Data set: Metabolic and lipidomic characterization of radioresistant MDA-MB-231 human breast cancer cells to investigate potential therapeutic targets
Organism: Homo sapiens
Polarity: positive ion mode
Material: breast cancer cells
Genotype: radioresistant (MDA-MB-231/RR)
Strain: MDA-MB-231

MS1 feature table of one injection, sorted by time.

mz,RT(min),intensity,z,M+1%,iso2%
615.3,1.15,2.1e4,-,-,-
809.6,1.15,2.0e4,-,-,-
686.1,1.16,2.8e4,-,-,-
811.6,1.16,2.2e4,-,-,-
798.0,1.16,2.1e4,-,-,-
766.4,1.16,2.0e4,-,-,-
1038.5,1.16,2.0e4,-,-,-
509.0,1.16,2.0e4,-,-,-
792.8,1.16,1.9e4,-,-,-
774.7,1.16,3.0e4,-,-,-
758.0,1.16,2.9e4,-,-,-
824.2,1.16,2.9e4,-,-,-
896.6,1.16,2.8e4,-,-,-
586.9,1.16,2.2e4,-,-,-
826.3,1.16,2.1e4,1,72,-
504.7,1.16,2.1e4,-,-,-
812.1,1.16,2.0e4,-,-,-
626.9,1.16,3.0e4,-,-,-
612.0,1.16,2.9e4,-,-,-
822.4,1.16,2.2e4,-,-,-
642.3,1.16,2.2e4,-,-,-
789.3,1.16,4.1e4,-,-,-
734.5,1.16,3.2e4,-,-,-
578.0,1.16,2.5e4,-,-,-
598.5,1.16,2.2e4,1,58,-
1014.1,1.16,3.6e4,-,-,-
583.3,1.16,2.4e4,-,-,-
817.1,1.17,3.9e4,-,-,-
615.0,1.17,3.4e4,-,-,-
799.6,1.17,3.4e4,-,-,-
835.0,1.17,2.9e4,-,-,-
590.8,1.17,2.8e4,-,-,-
1036.9,1.17,2.7e4,1,72,-
778.4,1.17,1.9e4,-,-,-
842.0,1.17,1.9e4,-,-,-
833.2,1.17,3.2e4,-,-,-
734.4,1.17,2.8e4,-,-,-
808.9,1.17,2.7e4,-,-,-
484.9,1.17,2.3e4,-,-,-
985.7,1.17,2.1e4,1,75,-
563.0,1.17,3.6e4,-,-,-
706.5,1.17,2.5e4,-,-,-
627.3,1.17,2.2e4,-,-,-
810.9,1.17,2.2e4,-,-,-
1014.2,1.17,3.9e4,-,-,-
611.9,1.17,2.3e4,-,-,-
1038.7,1.17,2.3e4,-,-,-
657.1,1.17,2.2e4,-,-,-
747.4,1.17,2.1e4,-,-,-
816.7,1.17,3.9e4,1,83,-
816.1,1.17,3.7e4,-,-,-
1168.0,1.17,2.5e4,1,87,-
579.8,1.17,2.4e4,-,-,-
808.4,1.18,2.6e4,-,-,-
623.8,1.18,2.5e4,-,-,-
533.4,1.18,2.0e4,-,-,-
835.2,1.18,2.8e4,-,-,-
704.3,1.18,2.8e4,-,-,-
826.0,1.18,2.6e4,-,-,-
1040.0,1.18,2.6e4,1,61,-
806.4,1.18,2.3e4,-,-,-
702.4,1.18,2.9e4,-,-,-
821.3,1.18,2.8e4,-,-,-
564.3,1.18,2.6e4,-,-,-
703.4,1.18,2.5e4,-,-,-
606.8,1.18,2.2e4,-,-,-
772.6,1.18,2.0e4,-,-,-
720.5,1.18,4.1e4,-,-,-
784.4,1.18,3.5e4,-,-,-
593.3,1.18,3.5e4,-,-,-
785.0,1.18,3.4e4,-,-,-
532.4,1.18,3.1e4,-,-,-
687.2,1.18,2.5e4,1,51,-
685.0,1.18,2.4e4,-,-,-
785.0,1.18,3.4e4,-,-,-
734.3,1.18,2.8e4,1,53,-
794.1,1.18,2.5e4,-,-,-
612.4,1.18,2.2e4,-,-,-
777.1,1.18,2.2e4,-,-,-
825.3,1.18,2.2e4,-,-,-
835.6,1.18,2.1e4,-,-,-
773.2,1.18,2.1e4,-,-,-
1042.8,1.18,1.9e4,-,-,-
593.7,1.19,3.1e4,-,-,-
692.9,1.19,2.1e4,-,-,-
1015.7,1.19,2.0e4,-,-,-
1036.3,1.19,3.2e4,1,64,-
607.2,1.19,3.2e4,-,-,-
718.5,1.19,3.0e4,-,-,-
744.4,1.19,2.7e4,-,-,-
586.4,1.19,2.3e4,-,-,-
795.4,1.19,2.2e4,-,-,-
687.7,1.19,2.2e4,-,-,-
733.1,1.19,2.1e4,-,-,-
780.6,1.19,2.0e4,-,-,-
814.6,1.19,3.2e4,-,-,-
762.5,1.19,3.0e4,-,-,-
795.5,1.19,3.0e4,-,-,-
1034.4,1.19,2.5e4,-,-,-
810.6,1.19,2.2e4,-,-,-
638.7,1.19,2.2e4,-,-,-
1041.9,1.19,2.1e4,-,-,-
578.1,1.19,3.6e4,-,-,-
762.6,1.19,3.4e4,-,-,-
1008.7,1.19,2.9e4,-,-,-
827.7,1.19,2.8e4,1,74,-
640.9,1.19,2.7e4,-,-,-
1038.0,1.19,2.3e4,-,-,-
580.7,1.19,2.2e4,-,-,-
628.1,1.19,2.2e4,-,-,-
1039.6,1.19,2.1e4,1,79,-
748.6,1.19,2.0e4,-,-,-
747.6,1.19,1.9e4,-,-,-
579.1,1.20,4.0e4,-,-,-
608.3,1.20,3.6e4,-,-,-
796.0,1.20,2.5e4,-,-,-
827.2,1.20,2.0e4,-,-,-
747.5,1.20,2.0e4,-,-,-
758.5,1.20,4.1e4,-,-,-
798.8,1.20,3.6e4,-,-,-
626.1,1.20,3.1e4,-,-,-
776.3,1.20,2.7e4,-,-,-
776.8,1.20,2.4e4,-,-,-
508.5,1.20,2.2e4,-,-,-
1036.3,1.20,3.0e4,-,-,-
986.6,1.20,2.5e4,-,-,-
824.0,1.20,2.4e4,-,-,-
809.4,1.20,2.2e4,-,-,-
628.5,1.20,1.9e4,-,-,-
832.9,1.20,3.1e4,-,-,-
684.1,1.20,2.6e4,-,-,-
825.2,1.20,2.5e4,-,-,-
622.7,1.20,2.5e4,-,-,-
1056.1,1.20,2.2e4,-,-,-
704.3,1.20,2.1e4,-,-,-
643.0,1.20,2.1e4,-,-,-
750.2,1.20,2.0e4,-,-,-
1035.8,1.21,3.2e4,-,-,-
1034.1,1.21,2.9e4,1,100,-
790.5,1.21,2.6e4,1,61,-
614.6,1.21,2.5e4,-,-,-
838.6,1.21,2.1e4,-,-,-
632.9,1.21,2.0e4,-,-,-
583.0,1.21,2.0e4,-,-,-
746.4,1.21,2.7e4,-,-,-
616.7,1.21,2.4e4,-,-,-
719.8,1.21,2.4e4,-,-,-
772.8,1.21,2.3e4,-,-,-
791.4,1.21,2.1e4,-,-,-
624.2,1.21,2.1e4,-,-,-
794.2,1.21,2.0e4,-,-,-
1015.3,1.21,2.2e4,-,-,-
766.4,1.21,2.2e4,-,-,-
614.1,1.21,2.0e4,-,-,-
564.6,1.21,2.0e4,-,-,-
595.3,1.21,3.5e4,-,-,-
612.0,1.21,3.2e4,-,-,-
626.9,1.21,3.1e4,-,-,-
627.5,1.21,2.5e4,-,-,-
631.1,1.21,2.4e4,-,-,-
777.1,1.21,2.4e4,1,68,-
598.1,1.21,2.5e4,-,-,-
748.3,1.21,2.4e4,1,58,-
704.5,1.22,3.2e4,-,-,-
627.0,1.22,3.0e4,-,-,-
1014.8,1.22,2.4e4,-,-,-
812.9,1.22,2.3e4,-,-,-
836.4,1.22,2.2e4,-,-,-
752.4,1.22,2.0e4,-,-,-
613.1,1.22,3.3e4,-,-,-
625.1,1.22,3.0e4,-,-,-
809.7,1.22,3.0e4,-,-,-
532.4,1.22,2.9e4,-,-,-
986.4,1.22,2.8e4,-,-,-
615.1,1.22,2.4e4,-,-,-
1014.4,1.22,3.5e4,-,-,-
820.9,1.22,3.0e4,-,-,-
1037.0,1.22,2.9e4,-,-,-
721.3,1.22,2.6e4,-,-,-
783.5,1.22,2.6e4,-,-,-
480.6,1.22,2.5e4,-,-,-
813.5,1.22,2.1e4,-,-,-
785.9,1.22,3.9e4,-,-,-
612.7,1.22,2.8e4,-,-,-
790.9,1.22,2.7e4,1,56,-
793.0,1.22,2.5e4,-,-,-
827.9,1.22,2.4e4,-,-,-
641.2,1.22,2.3e4,-,-,-
655.3,1.22,2.2e4,-,-,-
1032.8,1.22,2.1e4,-,-,-
597.9,1.22,2.0e4,-,-,-
795.7,1.22,1.9e4,-,-,-
1014.5,1.22,3.1e4,1,69,-
686.0,1.22,2.8e4,-,-,-
1019.6,1.22,2.1e4,-,-,-
750.5,1.22,2.0e4,-,-,-
1029.9,1.22,2.0e4,-,-,-
773.9,1.22,1.9e4,-,-,-
796.5,1.23,3.0e4,-,-,-
586.1,1.23,3.0e4,-,-,-
